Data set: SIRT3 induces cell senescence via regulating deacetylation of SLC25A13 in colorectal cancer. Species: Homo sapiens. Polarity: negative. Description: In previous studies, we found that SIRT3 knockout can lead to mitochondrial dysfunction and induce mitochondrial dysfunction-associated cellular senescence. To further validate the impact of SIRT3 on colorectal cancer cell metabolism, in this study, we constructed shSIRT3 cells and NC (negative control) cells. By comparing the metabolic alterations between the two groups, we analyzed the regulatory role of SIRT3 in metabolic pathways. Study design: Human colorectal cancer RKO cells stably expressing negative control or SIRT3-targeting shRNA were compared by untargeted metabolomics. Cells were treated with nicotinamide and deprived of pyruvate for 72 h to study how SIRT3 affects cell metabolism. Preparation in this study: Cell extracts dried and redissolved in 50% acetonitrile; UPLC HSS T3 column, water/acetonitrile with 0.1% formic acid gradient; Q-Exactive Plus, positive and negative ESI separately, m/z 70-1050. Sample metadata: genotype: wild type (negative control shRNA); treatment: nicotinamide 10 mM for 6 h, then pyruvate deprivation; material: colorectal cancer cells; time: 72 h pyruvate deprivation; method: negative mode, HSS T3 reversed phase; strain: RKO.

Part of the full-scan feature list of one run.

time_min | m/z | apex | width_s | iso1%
4.93 | 525.1038 | 1.4e5 | 27 | -
4.97 | 101.0225 | 1.8e6 | 8 | -
4.97 | 218.0655 | 8.5e5 | 19 | 9
4.97 | 236.0775 | 1.3e5 | 20 | -
5.00 | 362.8739 | 5.4e5 | 261 | -
5.02 | 311.8506 | 1.3e5 | 83 | -
5.03 | 103.9183 | 1.0e6 | 17 | -
5.03 | 324.8573 | 1.3e5 | 85 | -
5.05 | 134.0453 | 1.6e6 | 11 | -
5.05 | 232.8573 | 2.5e5 | 67 | -
5.05 | 292.1390 | 1.9e5 | 35 | -
5.05 | 96.8358 | 1.7e5 | 4 | -
5.07 | 199.0709 | 1.4e5 | 28 | -
5.08 | 175.0231 | 1.3e5 | 27 | -
5.10 | 101.0225 | 1.8e6 | 5 | -
5.12 | 360.0700 | 2.8e5 | 35 | -
5.15 | 146.9641 | 7.5e5 | 79 | -
5.18 | 103.9183 | 9.6e5 | 16 | -
5.20 | 101.0225 | 1.7e6 | 7 | -
5.20 | 360.1397 | 2.1e5 | 18 | -
5.25 | 115.9188 | 5.6e5 | 101 | -
5.27 | 540.0515 | 8.8e5 | 25 | 18
5.30 | 588.0726 | 3.6e5 | 138 | 23
5.32 | 96.9582 | 8.4e5 | 44 | -
5.37 | 91.0018 | 1.1e6 | 8 | -
5.37 | 248.9206 | 3.2e5 | 206 | -
5.39 | 129.0174 | 8.3e5 | 13 | -
5.40 | 122.0228 | 1.1e6 | 12 | -
5.40 | 131.0331 | 8.3e5 | 18 | -
5.40 | 119.0330 | 3.3e5 | 9 | -
5.40 | 173.9245 | 1.2e5 | 204 | -
5.44 | 88.9894 | 1.5e5 | 9 | -
5.47 | 362.0493 | 6.7e5 | 48 | 12
5.47 | 687.0419 | 2.2e5 | 23 | 39
5.47 | 670.0588 | 1.8e5 | 21 | 59
5.47 | 655.1068 | 1.4e5 | 19 | -
5.47 | 651.0908 | 1.3e5 | 17 | -
5.47 | 781.9878 | 1.2e5 | 12 | -
5.49 | 732.0403 | 2.1e5 | 28 | 35
5.49 | 666.5590 | 2.1e5 | 17 | -
